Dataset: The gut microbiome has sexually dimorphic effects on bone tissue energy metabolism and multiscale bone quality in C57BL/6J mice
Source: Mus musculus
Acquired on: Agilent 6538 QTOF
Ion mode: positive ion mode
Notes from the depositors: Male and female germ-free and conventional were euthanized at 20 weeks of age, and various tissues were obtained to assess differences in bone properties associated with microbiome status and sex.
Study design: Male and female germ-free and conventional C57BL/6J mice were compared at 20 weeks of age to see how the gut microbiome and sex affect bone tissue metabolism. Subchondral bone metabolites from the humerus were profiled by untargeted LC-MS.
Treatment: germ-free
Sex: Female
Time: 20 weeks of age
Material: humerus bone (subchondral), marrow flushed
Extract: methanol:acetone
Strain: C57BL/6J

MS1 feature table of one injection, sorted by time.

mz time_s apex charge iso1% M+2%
112.976 614 1.6e3 - - -
246.857 614 1.4e3 - - -
215.124 614 1.1e3 - - -
124.315 614 1.0e3 - - -
124.276 616 9.4e2 - - -
324.886 617 1.3e3 - - -
123.135 619 2.1e3 - - -
221.874 619 1.2e3 - - -
126.997 620 2.1e3 - - -
110.067 621 2.2e3 - - -
161.977 621 2.1e3 - - -
237.869 621 1.5e3 - - -
132.063 621 1.3e3 - - -
142.945 621 1.2e3 - - -
193.991 621 1.0e3 - - -
285.276 623 1.9e3 - - -
126.961 624 4.1e3 - - -
200.852 624 1.3e3 - - -
124.183 625 1.1e3 - - -
289.119 628 1.3e3 - - -
110.974 628 1.2e3 - - -
282.856 628 9.8e2 - - -
437.190 629 3.0e3 - - -
193.928 629 2.9e3 - - -
121.086 631 1.4e3 - - -
123.154 631 1.2e3 - - -
126.965 632 3.7e3 - - -
113.939 632 2.0e3 - - -
193.923 634 2.5e3 - - -
140.919 634 1.7e3 - - -
158.946 634 1.5e3 - - -
104.104 634 1.5e3 - - -
215.119 635 1.6e3 - - -
116.928 636 1.8e3 - - -
453.164 636 1.8e3 - - -
214.838 636 9.0e2 - - -
105.940 638 2.1e3 - - -
128.948 638 1.9e3 - - -
110.970 638 1.1e3 - - -
184.883 639 5.2e3 - - -
437.183 639 3.8e3 - - -
124.160 639 1.6e3 - - -
125.960 639 1.3e3 - - -
197.910 640 1.6e3 - - -
305.148 642 1.4e3 - - -
123.054 642 1.3e3 - - -
301.134 642 1.3e3 - - -
141.953 643 3.4e3 - - -
353.263 643 2.0e3 - - -
124.175 643 9.2e2 - - -
111.940 644 3.1e3 - - -
226.152 644 1.6e3 - - -
272.873 644 1.1e3 - - -
197.886 644 1.0e3 - - -
204.884 646 2.1e3 - - -
158.972 646 1.6e3 - - -
120.968 647 4.1e3 - - -
566.805 647 1.7e3 - - -
295.188 647 1.4e3 - - -
204.889 650 2.0e3 - - -
241.882 650 1.4e3 - - -
104.104 650 1.3e3 - - -
175.118 650 1.3e3 - - -
178.889 650 1.0e3 - - -
132.899 651 1.3e3 - - -
174.143 653 3.2e3 - - -
215.119 655 1.9e3 - - -
102.940 657 2.1e3 - - -
213.881 658 2.1e3 - - -
102.007 658 8.7e2 - - -
124.986 659 1.2e3 - - -
120.964 661 3.6e3 - - -
166.133 661 1.9e3 - - -
110.067 661 1.5e3 - - -
318.871 661 1.3e3 - - -
114.088 662 1.6e3 - - -
110.974 662 1.2e3 - - -
246.857 663 1.1e3 - - -
132.099 663 9.4e2 - - -
217.103 665 4.4e3 - - -
220.932 665 1.6e3 - - -
126.965 666 3.0e3 - - -
204.884 666 2.7e3 - - -
285.276 666 2.0e3 - - -
213.886 666 1.9e3 - - -
126.089 668 1.4e3 - - -
126.961 669 4.0e3 - - -
123.135 669 1.8e3 - - -
124.163 669 1.2e3 - - -
178.884 669 9.7e2 - - -
118.964 669 8.4e2 - - -
126.997 670 2.1e3 - - -
272.873 670 1.1e3 - - -
438.194 670 1.1e3 - - -
140.915 672 2.0e3 - - -
193.928 672 2.0e3 - - -
193.972 673 1.5e3 - - -
116.928 673 1.4e3 - - -
113.935 674 1.8e3 - - -
194.879 674 1.2e3 - - -
